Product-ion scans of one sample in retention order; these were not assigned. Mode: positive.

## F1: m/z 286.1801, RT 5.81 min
# vs, over 60%
286.1795
# s, 25 to 60%
159.0667 198.0903
# m, 5 to 25%
145.0522 146.0588 162.0614 174.0521 184.0760 212.1065
# w, up to 5%
132.0444

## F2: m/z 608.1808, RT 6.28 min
# vs, over 60%
349.0273 608.1876
# s, 25 to 60%
504.1883
# m, 5 to 25%
135.0026 200.9509 260.1642 403.1555 507.1353 562.1790 564.1940

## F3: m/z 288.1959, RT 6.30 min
# vs, over 60%
288.1972
# s, 25 to 60%
159.0692
# m, 5 to 25%
144.0468 172.0758 175.0613 186.0911
# w, up to 5%
147.0683 183.0684 189.0788 200.1085

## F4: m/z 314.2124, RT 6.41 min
# vs, over 60%
314.2111
# s, 25 to 60%
159.0678
# m, 5 to 25%
172.0755 175.0634 184.0767 185.0799 188.0705 198.0903 202.0872 296.2000

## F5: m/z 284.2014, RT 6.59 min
# vs, over 60%
284.2014
# s, 25 to 60%
186.0575
# m, 5 to 25%
117.0530 131.0792 146.0756 159.0723 172.0775 175.0632 184.0757 188.0654

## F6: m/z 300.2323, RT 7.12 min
# vs, over 60%
300.2312
# m, 5 to 25%
159.0675 172.0759 184.0765
# w, up to 5%
121.0237 143.0395 188.0699 212.1360 298.2141

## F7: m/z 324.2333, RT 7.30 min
# vs, over 60%
198.0917 324.2336
# s, 25 to 60%
159.0695 172.0776
# m, 5 to 25%
95.0834 123.0394 130.0674 173.0842 186.0928 224.1098

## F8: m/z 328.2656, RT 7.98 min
# vs, over 60%
328.2620
# m, 5 to 25%
111.0805 159.0698 172.0763 226.0640 326.3751
# w, up to 5%
268.2588

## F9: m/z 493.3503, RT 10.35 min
# vs, over 60%
493.3529
# s, 25 to 60%
127.1132 327.2559
# m, 5 to 25%
109.1029 158.9600 183.0630 207.1346 349.2372 455.3221 491.3080

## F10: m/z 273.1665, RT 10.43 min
# vs, over 60%
273.1657
# m, 5 to 25%
100.0760 123.0786 160.0691 228.1723

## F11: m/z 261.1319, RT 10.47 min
# vs, over 60%
175.0628
# m, 5 to 25%
116.0545 147.0695 161.0428 188.0713

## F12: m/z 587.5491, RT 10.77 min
# vs, over 60%
587.5428
# m, 5 to 25%
521.3768
# w, up to 5%
90.9761 123.0417 200.9508 327.2483 355.2845 377.2662 519.2532 585.5302

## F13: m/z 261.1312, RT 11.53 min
# vs, over 60%
175.0623 261.1305
# m, 5 to 25%
81.0671 116.0475 123.0806 146.0584 158.0612 189.0742

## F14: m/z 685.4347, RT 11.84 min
# vs, over 60%
685.4323
# w, up to 5%
537.3957

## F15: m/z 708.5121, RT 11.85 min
# vs, over 60%
495.2645 551.3259 607.3871 663.4505
# s, 25 to 60%
552.3298
# m, 5 to 25%
439.2007 496.2686 708.5058

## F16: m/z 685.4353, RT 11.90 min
# vs, over 60%
685.4343

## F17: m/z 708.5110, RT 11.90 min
# vs, over 60%
495.2664 551.3267 607.3903 663.4514
# s, 25 to 60%
552.3315 608.3939 664.4556
# m, 5 to 25%
439.2040 496.2702 665.4603

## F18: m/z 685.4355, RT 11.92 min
# vs, over 60%
685.4371

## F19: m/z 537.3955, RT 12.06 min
# vs, over 60%
537.3939
# m, 5 to 25%
200.9528
# w, up to 5%
64.9810 158.9655 256.2649 311.2966 363.2955 494.7640 497.2796 535.4492

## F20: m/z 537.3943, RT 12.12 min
# vs, over 60%
537.3992
# s, 25 to 60%
200.9533
# w, up to 5%
99.0502 311.2989 497.2867 535.4464

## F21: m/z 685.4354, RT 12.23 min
# vs, over 60%
685.4341
# m, 5 to 25%
226.9511
# w, up to 5%
90.9767 158.9616 216.9211 310.9258 328.1389 611.7177 650.4022 683.4410

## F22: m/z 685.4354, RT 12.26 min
# vs, over 60%
685.4358
# m, 5 to 25%
200.9559
# w, up to 5%
135.0050 158.9623 214.9757 226.9516 240.9641 601.4639 650.9391 666.4449

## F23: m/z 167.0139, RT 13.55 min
# vs, over 60%
84.9591
# s, 25 to 60%
124.0878
# m, 5 to 25%
106.0047

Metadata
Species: Pseudomonas aeruginosa
Mass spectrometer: impact HD
Run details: material: culture in artificial sputum medium; strain: PA14; time: 48 h; medium: dialyzed mucin SCFM2 artificial sputum medium
Project: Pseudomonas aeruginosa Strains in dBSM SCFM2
